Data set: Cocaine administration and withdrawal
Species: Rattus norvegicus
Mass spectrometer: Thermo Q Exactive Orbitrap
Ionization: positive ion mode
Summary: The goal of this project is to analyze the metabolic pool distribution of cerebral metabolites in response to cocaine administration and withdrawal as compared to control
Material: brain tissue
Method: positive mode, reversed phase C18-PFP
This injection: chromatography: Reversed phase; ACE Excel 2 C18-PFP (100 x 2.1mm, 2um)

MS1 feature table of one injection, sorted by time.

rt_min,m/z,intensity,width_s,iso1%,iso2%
5.77,605.6,3.8e4,5,-,-
5.77,274.4,3.5e4,5,-,-
5.77,334.2,3.2e4,4,-,-
5.78,114.2,6.6e4,17,-,-
5.78,262.5,3.2e4,5,-,-
5.79,332.1,9.4e4,2,-,-
5.79,462.4,4.2e4,7,-,-
5.79,288.3,4.3e4,6,-,-
5.80,370.1,8.1e4,2,-,-
5.81,758.4,6.2e4,4,-,-
5.81,625.4,4.0e4,5,-,-
5.81,584.3,3.5e4,10,-,-
5.82,615.6,1.4e5,3,41,-
5.82,881.7,8.6e4,2,51,-
5.82,375.3,7.2e4,3,-,-
5.82,780.5,7.0e4,2,48,-
5.82,591.4,5.9e4,6,-,-
5.82,638.5,5.8e4,5,-,-
5.82,365.2,5.6e4,3,-,-
5.82,920.6,4.8e4,3,53,-
5.82,643.4,4.7e4,6,-,-
5.82,551.4,4.0e4,2,-,-
5.82,557.1,4.0e4,4,-,-
5.82,642.3,3.7e4,9,-,-
5.82,645.4,3.7e4,3,50,-
5.82,583.3,3.7e4,6,-,-
5.82,461.4,3.5e4,5,-,-
5.82,679.6,3.3e4,11,-,-
5.82,599.0,9.4e4,2,-,-
5.82,633.3,8.5e4,4,-,-
5.82,637.5,8.2e4,3,-,-
5.82,607.4,7.9e4,7,-,-
5.82,556.5,6.6e4,2,-,-
5.82,466.6,6.1e4,4,-,-
5.82,807.3,5.9e4,3,78,-
5.82,676.4,5.1e4,3,-,-
5.82,671.6,5.0e4,3,60,-
5.82,203.2,4.9e4,6,-,-
5.82,918.3,4.9e4,3,71,-
5.82,657.4,4.4e4,2,56,-
5.82,597.4,4.1e4,4,-,-
5.82,869.6,4.0e4,4,55,-
5.82,913.6,3.9e4,6,84,-
5.82,405.4,3.8e4,7,-,-
5.82,472.2,3.7e4,3,-,-
5.82,385.0,3.7e4,3,-,-
5.82,453.4,3.4e4,4,-,-
5.82,552.5,3.3e4,6,-,-
5.83,632.2,1.2e5,4,-,-
5.83,350.2,7.5e4,2,-,-
5.83,606.4,6.7e4,5,-,-
5.83,284.4,6.2e4,2,-,-
5.83,675.5,4.3e4,5,-,-
5.83,636.4,4.2e4,5,-,-
5.83,602.5,4.0e4,12,-,-
5.83,408.2,4.0e4,3,-,-
5.84,815.8,1.3e5,2,46,-
5.84,355.3,8.4e4,3,-,-
5.84,593.3,5.7e4,3,-,-
5.84,582.3,5.0e4,6,-,-
5.84,592.3,4.7e4,5,-,-
5.84,397.2,4.5e4,2,-,-
5.84,793.3,4.0e4,3,-,-
5.85,723.5,3.2e4,4,-,-
5.85,618.5,9.0e4,3,-,-
5.85,283.2,7.1e4,3,-,-
5.85,390.4,6.4e4,3,-,-
5.85,604.4,5.5e4,5,-,-
5.85,327.4,4.4e4,2,-,-
5.85,959.8,4.2e4,2,-,-
5.85,599.6,4.1e4,3,-,-
5.85,727.7,4.0e4,3,-,-
5.85,623.3,3.9e4,4,-,-
5.85,505.5,3.7e4,4,-,-
5.85,967.6,3.5e4,3,-,-
5.85,892.3,3.5e4,6,-,-
5.85,912.7,3.3e4,3,-,-
5.86,627.2,1.4e5,2,45,-
5.86,629.2,1.3e5,2,52,-
5.86,621.3,1.0e5,2,46,-
5.86,884.6,9.7e4,2,-,-
5.86,641.5,8.2e4,3,-,-
5.86,933.8,7.5e4,2,63,-
5.86,305.3,7.0e4,2,-,-
5.86,631.4,6.5e4,4,-,-
5.86,947.7,5.9e4,3,65,-
5.86,586.2,5.7e4,5,-,-
5.86,931.8,5.6e4,2,-,-
5.86,908.1,5.3e4,2,58,-
5.86,587.4,5.2e4,3,-,-
5.86,715.7,5.1e4,4,-,-
5.86,865.9,4.8e4,5,-,-
5.86,865.0,4.7e4,6,-,-
5.86,368.4,4.5e4,4,-,-
5.86,885.9,4.2e4,2,-,-
5.86,965.7,4.2e4,1,59,-
5.86,415.4,3.9e4,3,-,-
5.86,976.5,3.7e4,2,-,-
5.86,210.2,3.5e4,7,-,-
5.86,911.9,3.5e4,5,-,-
5.86,713.6,3.5e4,3,-,-
5.86,626.4,3.4e4,4,-,-
5.86,598.4,3.3e4,3,-,-
5.86,877.4,3.2e4,8,-,-
5.86,683.4,3.2e4,3,-,-
5.86,665.6,9.4e4,5,-,-
5.86,603.4,7.3e4,3,-,-
5.86,634.3,5.7e4,7,-,-
5.86,380.7,5.0e4,4,-,-
5.86,890.3,4.7e4,2,-,-
5.86,407.5,4.7e4,4,-,-
5.86,639.6,4.5e4,3,-,-
5.86,649.5,4.3e4,3,-,-
5.86,640.5,4.1e4,7,-,-
5.86,802.9,3.6e4,2,77,-
5.86,714.4,3.3e4,9,-,-
5.86,797.2,3.2e4,2,-,-
5.87,379.2,5.5e4,5,-,-
5.87,970.7,5.1e4,3,-,-
5.87,685.2,4.9e4,8,-,-
5.87,492.6,4.9e4,4,-,-
5.87,387.1,4.8e4,8,-,-
5.87,782.9,4.6e4,3,66,-
5.87,709.5,3.5e4,3,-,-
5.87,973.7,3.4e4,6,-,-
5.87,729.4,3.3e4,4,-,-
5.87,946.6,3.2e4,5,-,-
5.87,504.5,3.2e4,7,-,-
5.88,741.0,8.4e4,2,-,-
5.88,370.4,4.3e4,5,-,-
5.88,737.7,4.1e4,5,-,-
5.90,199.0,8.4e4,5,-,-
5.90,165.0,4.6e4,5,-,-
5.90,456.4,3.2e4,16,-,-
5.90,404.1,4.8e4,4,-,-
5.91,256.9,6.9e4,5,-,-
5.92,205.1,6.3e4,15,-,-
5.92,274.3,4.3e4,3,-,-
5.93,450.3,1.3e5,3,-,-
5.93,882.3,9.6e4,4,50,-
5.95,825.7,1.1e5,1,-,-
5.95,453.4,9.4e4,3,-,-
5.95,459.1,4.8e4,3,-,-
5.95,495.4,8.8e4,2,-,-
5.95,687.3,7.5e4,1,-,-
5.95,674.7,5.2e4,4,-,-
5.95,468.0,4.5e4,3,-,-
5.95,742.2,4.4e4,8,-,-
5.95,993.5,3.4e4,2,-,-
5.95,408.2,3.4e4,4,-,-
5.96,801.0,1.4e5,3,-,-
5.96,604.0,1.2e5,2,59,-
5.96,817.5,8.8e4,3,-,-
5.96,828.3,8.0e4,2,37,-
5.96,496.1,8.0e4,3,-,-
5.96,681.3,6.7e4,2,39,-
5.96,425.8,6.4e4,2,-,-
5.96,795.3,5.2e4,3,-,-
5.96,894.7,5.1e4,2,-,-
5.96,614.5,4.9e4,2,-,-
5.96,264.3,4.8e4,3,-,-
5.96,893.3,4.8e4,2,-,-
5.96,920.2,4.7e4,2,-,-
5.96,901.7,4.3e4,2,-,-
5.96,966.5,4.2e4,3,46,-
5.96,884.7,4.2e4,2,-,-
5.96,743.4,3.8e4,5,-,-
5.96,873.3,3.5e4,5,89,-
5.96,854.5,3.2e4,3,-,-
5.97,898.9,1.3e5,2,-,-
5.97,826.3,1.2e5,3,61,-
5.97,689.4,7.4e4,2,-,-
5.97,691.8,6.7e4,3,-,-
5.97,995.0,6.3e4,2,-,-
5.97,798.8,5.5e4,2,-,-
5.97,885.8,5.4e4,2,66,-
5.97,902.2,5.2e4,4,87,-
5.97,864.7,5.1e4,2,-,-
5.97,722.4,4.9e4,3,55,-
5.97,440.1,4.8e4,4,-,-
5.97,890.9,4.5e4,4,42,-
5.97,683.5,4.3e4,5,62,-
5.97,728.9,4.0e4,4,-,-
5.97,510.3,3.9e4,3,-,-
5.97,889.0,3.9e4,2,68,-
5.97,758.8,3.8e4,1,-,-
5.97,711.3,3.7e4,3,-,-
5.97,876.9,3.6e4,2,-,-
5.97,711.9,3.4e4,4,-,-
5.97,528.2,3.3e4,7,-,-
5.97,968.9,3.3e4,5,-,-
5.98,896.6,1.4e5,2,-,-
5.98,507.3,1.4e5,2,31,-
5.98,688.4,9.8e4,2,-,-
5.98,690.2,9.2e4,2,-,-
5.98,692.4,8.8e4,1,41,-
5.98,534.3,5.8e4,2,-,-
5.98,694.2,5.6e4,2,-,-
5.98,496.7,4.3e4,2,49,-
5.98,494.4,4.0e4,3,-,-
